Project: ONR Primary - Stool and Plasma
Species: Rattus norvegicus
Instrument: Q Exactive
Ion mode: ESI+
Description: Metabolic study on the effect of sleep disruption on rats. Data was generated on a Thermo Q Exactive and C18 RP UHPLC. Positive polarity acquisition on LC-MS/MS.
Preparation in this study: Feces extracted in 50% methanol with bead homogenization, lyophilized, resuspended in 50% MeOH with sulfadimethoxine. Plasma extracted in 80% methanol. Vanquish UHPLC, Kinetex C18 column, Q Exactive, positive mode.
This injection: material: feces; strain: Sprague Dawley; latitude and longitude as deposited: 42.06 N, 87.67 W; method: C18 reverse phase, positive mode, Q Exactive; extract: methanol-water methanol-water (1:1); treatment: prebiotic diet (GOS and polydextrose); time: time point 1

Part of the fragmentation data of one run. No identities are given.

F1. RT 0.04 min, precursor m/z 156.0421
STRONG [33-100%]: [156.0422; 113.9639]
MEDIUM [8-33%]: [131.9744; 130.0631; 90.9482; 74.0971; 72.9378]
WEAK [0-8%]: [115.9643; 114.9656; 108.9587; 96.9694; 60.0649; 55.9352]

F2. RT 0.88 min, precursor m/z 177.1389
STRONG [33-100%]: [177.1387]
MEDIUM [8-33%]: [172.9523; 119.0492]
WEAK [0-8%]: [150.0915; 149.1160; 149.0713; 149.0123; 146.9619; 145.0289; 120.0811; 114.0557; 84.0817; 73.0841; 56.9656]

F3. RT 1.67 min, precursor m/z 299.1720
STRONG [33-100%]: [299.1707]
MEDIUM [8-33%]: [86.0966; 84.0811; 70.0658]
WEAK [0-8%]: [162.1771; 116.0715; 91.8580; 80.0461]

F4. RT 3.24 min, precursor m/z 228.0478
STRONG [33-100%]: [228.0475]
MEDIUM [8-33%]: [86.0970; 70.0658]
WEAK [0-8%]: [221.8340; 209.0491; 182.1180; 182.0600; 116.0710; 110.0717; 84.0813]

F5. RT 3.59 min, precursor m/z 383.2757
STRONG [33-100%]: [383.2770]
MEDIUM [8-33%]: [84.0812; 70.0659]
WEAK [0-8%]: [337.0868; 322.0597; 235.1700; 210.1258; 208.0046; 180.1017; 140.0711; 116.0710; 105.9005; 86.0968; 72.0816]

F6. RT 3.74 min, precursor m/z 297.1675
STRONG [33-100%]: [297.1662]
MEDIUM [8-33%]: [255.0648; 149.0599; 84.0814]
WEAK [0-8%]: [95.0862; 56.0501; 53.9279]

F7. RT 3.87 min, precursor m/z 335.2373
STRONG [33-100%]: [335.2377]
MEDIUM [8-33%]: [317.2256; 253.1574; 159.1173; 121.1012; 95.0859; 84.0813; 70.0659]
WEAK [0-8%]: [279.1755; 245.9819; 239.0946; 205.2488; 157.1022; 151.1127; 149.8983; 93.0705]

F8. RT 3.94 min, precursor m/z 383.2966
STRONG [33-100%]: [209.2427; 180.1016; 119.0862; 95.0863; 89.1183; 84.0816; 81.0706; 69.0706]

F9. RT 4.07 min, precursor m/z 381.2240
STRONG [33-100%]: [381.2234]
MEDIUM [8-33%]: [336.6864; 318.1483; 84.0816]
WEAK [0-8%]: [318.0785; 199.7799; 159.8285; 145.1020; 133.0880; 120.0813; 109.1018; 81.0708]

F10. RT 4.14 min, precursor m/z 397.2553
STRONG [33-100%]: [397.2558]
MEDIUM [8-33%]: [379.2978; 159.1170; 145.1010; 95.0860; 81.0705]
WEAK [0-8%]: [378.8984; 239.1825; 225.1661; 211.1496; 173.1325; 147.1171; 139.1315; 123.1170; 121.1009; 119.0852; 109.1012; 93.0701; 70.0660; 67.0547]

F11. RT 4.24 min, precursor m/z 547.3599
STRONG [33-100%]: [547.3620]
WEAK [0-8%]: [257.1039; 213.1232; 207.0743; 86.0969; 84.0812; 83.9243; 70.0659]

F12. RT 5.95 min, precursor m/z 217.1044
STRONG [33-100%]: [217.1043]
MEDIUM [8-33%]: [185.1012; 157.0265]
WEAK [0-8%]: [119.0848; 107.0855]
